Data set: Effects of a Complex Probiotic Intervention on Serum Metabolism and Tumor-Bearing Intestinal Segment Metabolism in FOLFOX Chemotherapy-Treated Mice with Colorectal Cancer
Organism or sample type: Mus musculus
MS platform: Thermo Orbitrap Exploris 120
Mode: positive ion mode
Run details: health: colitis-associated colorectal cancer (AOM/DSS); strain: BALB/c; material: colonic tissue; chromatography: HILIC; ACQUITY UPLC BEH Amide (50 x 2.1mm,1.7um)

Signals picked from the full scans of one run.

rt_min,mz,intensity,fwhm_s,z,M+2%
3.16,167.048,3.3e5,13,-,-
3.16,107.114,2.7e5,3,-,-
3.17,177.087,1.0e6,3,-,-
3.17,298.813,8.0e5,12,-,-
3.17,146.081,7.3e5,7,-,-
3.17,252.998,3.7e5,3,-,-
3.17,260.124,3.5e5,4,-,-
3.17,369.987,2.3e5,7,-,-
3.18,170.117,6.3e5,9,-,-
3.18,419.224,2.3e5,6,-,-
3.20,131.118,1.5e6,8,1,-
3.20,196.097,1.0e6,3,-,-
3.20,332.031,5.6e5,8,-,-
3.20,302.218,5.5e5,3,-,-
3.20,237.159,4.2e5,7,-,-
3.20,186.112,4.1e5,5,-,-
3.20,276.065,3.9e5,6,-,-
3.20,285.119,3.9e5,2,-,-
3.20,100.075,2.9e5,12,-,-
3.20,277.049,2.7e5,7,-,-
3.21,148.097,3.1e6,8,1,-
3.21,283.062,3.0e6,3,1,10
3.21,184.090,2.1e6,3,1,8
3.21,212.091,1.6e6,3,-,-
3.21,70.065,1.6e6,14,-,-
3.21,112.087,1.5e6,8,1,12
3.21,201.117,1.2e6,3,1,-
3.21,228.080,6.3e5,3,-,-
3.21,199.119,5.1e5,4,-,-
3.21,344.146,4.9e5,3,-,-
3.21,162.899,3.3e5,14,-,-
3.21,216.868,3.0e5,12,-,-
3.21,195.076,2.5e5,4,-,-
3.21,224.092,2.3e5,5,-,-
3.22,317.193,2.3e6,7,1,-
3.22,207.097,2.1e6,3,-,-
3.22,181.028,9.8e5,13,1,-
3.22,75.055,9.4e5,8,-,-
3.22,175.108,7.2e5,3,-,-
3.22,283.009,5.9e5,3,-,-
3.22,120.011,5.7e5,5,-,-
3.22,184.060,5.6e5,4,-,-
3.22,156.149,5.5e5,9,-,-
3.22,329.182,5.4e5,3,-,-
3.22,294.181,4.9e5,3,-,-
3.22,157.097,3.0e5,6,-,-
3.22,144.102,2.4e5,3,-,-
3.22,297.144,2.4e5,3,-,-
3.23,146.165,3.0e6,10,1,-
3.23,188.175,2.6e6,9,-,-
3.23,104.070,2.6e6,3,-,-
3.23,173.103,2.4e6,8,1,-
3.23,83.060,2.1e6,8,1,-
3.23,160.108,2.0e6,4,1,-
3.23,118.086,1.8e6,10,1,6
3.23,74.096,1.1e6,10,-,-
3.23,171.149,8.9e5,14,1,-
3.23,188.103,8.7e5,4,-,-
3.23,97.076,6.4e5,8,-,-
3.23,124.024,4.3e5,13,1,-
3.23,127.098,4.2e5,9,-,-
3.23,88.112,4.2e5,9,-,-
3.23,168.065,3.8e5,4,-,-
3.23,172.072,3.3e5,4,-,-
3.23,120.097,3.2e5,9,-,-
3.23,208.133,2.9e5,4,-,-
3.23,189.087,2.9e5,3,-,-
3.23,259.038,2.6e5,8,-,-
3.23,516.314,2.5e5,3,-,-
3.24,241.154,1.2e6,13,1,-
3.24,140.002,1.0e6,13,-,-
3.24,216.123,6.4e5,3,-,-
3.24,109.076,5.7e5,6,-,-
3.24,387.125,5.3e5,3,-,-
3.24,222.988,5.0e5,4,-,-
3.24,245.161,4.8e5,4,-,-
3.24,127.123,4.1e5,8,-,-
3.24,152.070,3.3e5,8,-,-
3.24,189.123,3.1e5,4,-,-
3.24,90.091,2.8e5,13,-,-
3.24,260.944,2.7e5,3,-,-
3.24,151.061,2.4e5,14,-,-
3.25,160.901,2.4e6,14,-,-
3.25,165.051,2.1e6,13,-,-
3.25,145.108,7.2e5,8,-,-
3.25,144.982,7.2e5,8,-,-
3.25,84.081,4.4e5,8,-,-
3.25,88.076,3.4e5,6,-,-
3.25,204.098,2.9e5,3,-,-
3.25,140.118,2.5e5,7,-,-
3.25,74.071,2.5e5,8,-,-
3.25,255.938,2.5e5,3,-,-
3.25,164.092,2.5e5,4,-,-
3.25,99.091,2.3e5,14,-,-
3.27,215.139,1.4e6,8,1,-
3.27,206.102,1.2e6,6,-,-
3.27,292.175,1.1e6,3,-,-
3.27,314.171,7.5e5,4,1,-
3.27,205.118,5.7e5,8,-,-
3.27,129.066,4.9e5,4,-,-
3.27,274.274,4.0e5,12,-,-
3.27,189.179,2.6e5,8,-,-
3.27,106.086,2.4e5,8,-,-
3.27,312.111,2.3e5,7,-,-
3.27,102.128,2.3e5,12,-,-
3.28,288.203,3.2e6,3,1,-
3.28,276.166,2.9e6,3,1,-
3.28,103.050,2.2e6,3,-,-
3.28,72.081,2.1e6,8,1,-
3.28,114.066,1.7e6,10,1,-
3.28,258.145,1.6e6,3,-,-
3.28,89.107,1.5e6,8,-,-
3.28,128.070,1.4e6,4,-,-
3.28,213.123,1.2e6,5,1,-
3.28,182.092,1.0e6,3,-,-
3.28,317.135,6.4e5,3,-,-
3.28,228.086,5.7e5,3,-,-
3.28,357.224,5.4e5,5,-,-
3.28,269.161,5.0e5,8,-,-
3.28,86.096,4.4e5,8,-,-
3.28,178.107,4.3e5,3,-,-
3.28,225.207,4.0e5,9,-,-
3.28,671.384,3.6e5,3,-,-
3.28,229.155,3.6e5,13,-,-
3.28,227.139,3.3e5,8,-,-
3.28,203.150,3.2e5,6,-,-
3.28,167.081,2.7e5,3,-,-
3.28,280.139,2.3e5,5,-,-
3.28,182.081,2.3e5,10,-,-
3.28,163.050,2.3e5,6,-,-
3.29,232.165,2.1e6,3,-,-
3.29,91.058,1.6e6,3,-,-
3.29,200.103,1.2e6,2,-,-
3.29,230.113,1.1e6,2,-,-
3.29,231.145,8.3e5,2,-,-
3.29,78.956,8.0e5,4,-,-
3.29,177.087,6.5e5,2,-,-
3.29,443.183,4.7e5,3,-,-
3.29,190.144,3.8e5,2,-,-
3.29,86.060,3.4e5,6,-,-
3.29,156.077,3.4e5,5,-,-
3.29,157.083,3.0e5,3,-,-
3.29,200.128,2.9e5,2,-,-
3.30,345.947,2.6e6,2,-,-
3.30,144.927,1.6e6,4,-,-
3.30,385.940,1.1e6,3,-,-
3.30,174.011,1.0e6,4,-,-
3.30,203.139,8.7e5,3,-,-
3.30,188.128,7.7e5,3,-,-
3.31,256.014,2.6e6,3,-,-
3.31,403.988,2.6e6,3,-,-
3.31,279.975,2.2e6,3,-,-
3.31,361.978,2.1e6,3,-,-
3.31,424.864,1.1e6,2,-,-
3.31,202.969,1.1e6,7,-,-
3.31,443.981,8.7e5,3,-,-
3.31,242.961,4.7e5,7,-,-
3.31,128.959,4.3e5,4,-,-
3.31,266.923,3.5e5,9,-,-
3.31,120.966,3.3e5,5,-,-
3.32,380.027,2.9e6,3,-,-
3.32,462.030,2.6e6,3,-,-
3.32,284.972,2.4e6,5,-,-
3.32,520.919,2.2e6,5,1,-
3.32,646.912,2.2e6,3,1,-
3.32,376.942,2.0e6,5,-,-
3.32,504.888,1.8e6,7,-,-
3.32,586.891,1.8e6,5,-,-
3.32,624.929,1.8e6,3,1,-
3.32,668.894,1.7e6,3,-,-
3.32,542.927,1.7e6,5,-,-
3.32,509.948,1.6e6,3,-,-
3.32,706.932,1.4e6,3,-,-
3.32,602.922,1.3e6,4,-,-
3.32,564.909,1.3e6,5,-,-
3.32,832.900,1.2e6,2,-,-
3.32,648.891,1.2e6,5,-,-
3.32,460.924,1.2e6,7,-,-
3.32,366.975,1.2e6,4,-,-
3.32,520.945,1.1e6,5,-,-
3.32,591.953,1.1e6,3,-,-
3.32,730.894,9.9e5,5,-,-
3.32,270.978,9.0e5,5,-,-
3.32,812.896,8.8e5,3,-,-
3.32,870.940,8.8e5,3,-,-
3.32,482.906,8.4e5,7,-,-
3.32,308.933,8.1e5,5,-,-
3.32,626.910,8.1e5,5,-,-
3.32,254.147,7.9e5,3,-,-
3.32,533.910,7.6e5,3,-,-
3.32,228.021,7.3e5,3,-,-
3.32,615.913,7.0e5,3,-,-
3.32,522.924,6.6e5,7,-,-
3.32,874.896,6.5e5,4,-,-
3.32,872.918,6.3e5,3,-,-
3.32,708.913,6.3e5,5,-,-
3.32,670.873,6.1e5,5,-,-
3.32,734.850,5.9e5,7,-,-
3.32,732.873,5.6e5,5,-,-
3.32,710.890,5.5e5,5,-,-
3.32,129.957,5.3e5,6,-,-
3.32,792.892,5.3e5,5,-,-
3.32,752.876,4.5e5,3,-,-
3.32,894.899,4.1e5,3,-,-
3.32,128.947,4.0e5,4,-,-
3.32,90.976,4.0e5,5,-,-
3.32,692.856,3.9e5,3,-,-
3.32,390.937,3.8e5,5,-,-
3.32,814.876,3.7e5,4,-,-
3.32,344.984,3.6e5,9,-,-
3.32,876.875,3.5e5,4,-,-
3.32,626.882,3.2e5,4,-,-
3.33,528.014,3.4e6,3,-,-
3.33,578.961,3.4e6,3,-,-
3.33,726.936,3.3e6,3,-,-
3.33,610.017,3.1e6,2,-,-
3.33,458.945,2.7e6,5,-,-
3.33,808.938,2.5e6,3,-,-
3.33,287.070,2.5e6,3,-,-
3.33,761.017,2.5e6,3,-,-
3.33,704.953,2.3e6,3,-,-
3.33,472.997,2.2e6,3,-,-
3.33,390.994,2.1e6,3,-,-
3.33,518.966,2.0e6,3,-,-
3.33,155.056,2.0e6,3,-,-
3.33,692.020,1.9e6,2,-,-
3.33,728.914,1.8e6,3,-,-
3.33,786.955,1.7e6,3,-,-
3.33,177.037,1.7e6,3,-,-
3.33,254.982,1.6e6,4,-,-
3.33,144.985,1.3e6,5,-,-
3.33,660.964,1.3e6,3,-,-
3.33,192.014,1.2e6,2,-,-
3.33,529.993,1.2e6,3,-,-
3.33,750.897,1.2e6,3,-,-
3.33,550.950,1.2e6,3,-,-
3.33,810.917,1.2e6,3,-,-
3.33,146.019,1.2e6,5,-,-
3.33,611.995,9.5e5,3,-,-
3.33,788.935,9.2e5,3,-,-
3.33,448.978,6.5e5,3,-,-
3.33,418.989,5.2e5,3,-,-
3.33,172.979,4.8e5,4,-,-
3.33,172.030,4.8e5,3,-,-
3.33,336.986,4.5e5,3,-,-
3.33,684.925,4.0e5,3,-,-
3.33,790.915,3.9e5,4,-,-
3.33,137.045,3.8e5,4,-,-
3.33,604.926,3.6e5,5,-,-
3.33,600.969,3.2e5,4,-,-
3.34,404.001,2.7e6,3,-,-
3.34,551.975,2.2e6,3,-,-
3.34,328.035,2.2e6,3,-,-
3.34,387.969,2.1e6,4,-,-
3.34,469.972,1.4e6,3,-,-
3.34,633.978,1.3e6,3,-,-
3.34,104.987,1.2e6,5,-,-
3.34,435.056,1.0e6,2,-,-
3.34,447.990,8.8e5,3,-,-
3.34,410.038,8.5e5,3,-,-
3.34,492.042,6.9e5,2,-,-
3.34,531.972,5.8e5,3,-,-
3.34,427.962,4.7e5,3,-,-
3.34,613.975,4.7e5,3,-,-
3.34,593.971,4.5e5,3,-,-
3.34,299.009,3.4e5,3,-,-
3.34,135.003,3.4e5,5,-,-
3.34,271.973,2.7e5,5,-,-
3.34,591.994,2.5e5,3,-,-
3.34,898.856,2.4e5,3,-,-
3.35,210.956,3.3e6,6,-,-
3.35,133.074,2.4e6,3,-,-
3.35,246.032,1.3e6,3,-,-
3.35,449.968,7.8e5,3,-,-
3.35,104.998,7.5e5,5,-,-
3.35,294.938,5.8e5,7,-,-
3.35,365.987,5.5e5,3,-,-
3.35,493.933,5.4e5,4,-,-
3.35,268.014,4.7e5,3,-,-
3.35,511.970,4.2e5,3,-,-
3.35,378.921,4.2e5,8,-,-
3.35,272.956,3.6e5,4,-,-
3.35,130.958,3.2e5,7,-,-
3.35,106.971,2.7e5,9,-,-
3.35,426.987,2.4e5,9,-,-
3.37,116.082,1.5e6,3,-,-
3.37,595.952,4.0e5,4,-,-
3.37,533.951,3.2e5,4,-,-
3.37,78.956,3.0e5,12,-,-
3.38,400.903,2.1e6,9,-,-
3.38,484.885,1.0e6,5,-,-
3.38,628.888,8.9e5,7,-,-
3.38,650.871,8.2e5,7,-,-
3.38,566.889,6.8e5,6,-,-
3.38,698.794,6.7e5,5,-,-
3.38,544.906,6.3e5,7,-,-
3.38,329.007,6.2e5,11,-,-
3.38,296.918,6.2e5,7,-,-
3.38,309.986,6.2e5,6,-,-
3.38,544.881,5.8e5,7,-,-
3.38,380.899,5.2e5,9,-,-
3.38,208.938,4.9e5,7,-,-
3.38,672.853,4.3e5,4,-,-
3.38,391.989,3.9e5,5,-,-
3.38,332.895,3.3e5,9,-,-
3.39,323.217,3.0e6,3,-,-
3.39,424.864,2.5e6,6,-,-
3.39,446.846,2.4e6,5,-,-
3.39,318.900,2.2e6,7,-,-
3.39,486.865,2.0e6,5,-,-
3.39,570.847,1.9e6,5,-,-
3.39,548.865,1.6e6,5,-,-
3.39,266.098,1.5e6,3,-,-
3.39,526.883,1.3e6,5,1,-
3.39,508.846,1.3e6,5,-,-
3.39,592.829,1.1e6,5,-,-
3.39,462.878,1.1e6,6,-,-
3.39,546.886,1.0e6,5,-,-
3.39,524.904,9.3e5,5,-,-
3.39,528.849,8.4e5,6,-,-
3.39,652.849,8.1e5,9,-,-
3.39,486.840,7.7e5,5,-,-
3.39,800.810,7.3e5,5,-,-
3.39,506.867,6.8e5,5,-,-
3.39,906.775,6.7e5,5,-,-
3.39,590.850,6.7e5,7,-,-
3.39,614.811,6.3e5,5,-,-
3.39,552.811,5.7e5,5,-,-
3.39,568.868,5.6e5,9,-,-
3.39,252.928,5.4e5,8,-,-
3.39,610.853,5.0e5,6,-,-
3.39,411.010,4.9e5,9,-,-
3.39,904.795,4.8e5,3,-,-
3.39,782.775,4.6e5,5,-,-
3.39,736.832,4.6e5,5,-,-
3.39,758.815,4.6e5,3,-,-
3.39,1052.758,4.3e5,5,-,-
3.39,811.801,4.1e5,4,-,-
3.39,674.833,3.9e5,5,-,-
3.39,568.842,3.8e5,5,-,-
3.39,928.758,3.7e5,4,-,-
3.39,880.834,3.3e5,4,-,-
3.39,796.852,2.9e5,4,-,-
3.39,926.781,2.8e5,3,-,-
3.39,864.780,2.6e5,3,-,-
3.39,1074.739,2.4e5,3,-,-
3.39,459.940,2.4e5,4,-,-
3.40,402.882,2.3e6,6,-,-
3.40,654.829,1.5e6,5,1,-
3.40,632.847,1.5e6,5,-,-
3.40,676.811,1.3e6,5,-,-
3.40,464.882,1.3e6,5,-,-
3.40,716.830,1.1e6,5,1,-
3.40,462.902,1.1e6,8,-,-
3.40,630.867,1.1e6,5,-,-
3.40,822.792,8.6e5,5,-,-
3.40,968.775,7.4e5,3,-,-
3.40,530.828,7.4e5,5,-,-
3.40,738.810,7.3e5,5,-,-
3.40,125.021,7.1e5,3,-,-
3.40,359.888,6.5e5,5,-,-
3.40,760.793,5.8e5,4,-,-
3.40,882.815,5.1e5,4,-,-
3.40,694.846,5.0e5,5,-,-
3.40,177.025,4.6e5,2,-,-
3.40,712.870,4.0e5,4,-,-
3.40,966.798,3.7e5,3,-,-
3.40,692.867,3.6e5,4,-,-
3.40,714.849,3.5e5,4,-,-
3.40,804.757,3.1e5,3,-,-
3.40,720.775,3.0e5,4,-,-
3.40,636.792,2.9e5,3,-,-
3.40,780.798,2.9e5,5,-,-
3.40,937.773,2.9e5,3,-,-
3.40,425.859,2.9e5,5,-,-
3.40,236.922,2.6e5,5,-,-
3.40,778.828,2.4e5,4,-,-
3.41,884.792,8.7e5,5,-,-
3.41,250.892,8.6e5,10,-,-
3.41,990.757,6.1e5,3,-,-
3.41,358.892,4.9e5,4,-,-
3.41,335.926,3.4e5,6,-,-
3.41,1136.741,3.1e5,3,-,-
3.42,203.139,1.5e6,4,-,-
3.42,262.981,5.9e5,13,-,-
3.42,247.004,5.2e5,15,-,-
3.42,235.921,4.6e5,9,-,-
3.42,798.830,4.1e5,5,-,-
3.42,356.856,3.7e5,9,-,-
3.42,441.891,2.5e5,6,-,-
3.43,290.884,7.7e5,9,-,-
3.43,319.895,7.7e5,10,-,-
3.43,132.070,4.4e5,3,-,-
3.43,226.079,3.3e5,3,-,-
3.44,234.108,4.5e5,3,-,-
3.44,260.196,3.1e5,5,-,-
3.45,187.108,2.9e6,3,-,-
3.45,144.102,2.3e6,3,-,-
3.45,331.932,1.8e6,3,-,-
3.45,118.061,1.1e6,8,-,-
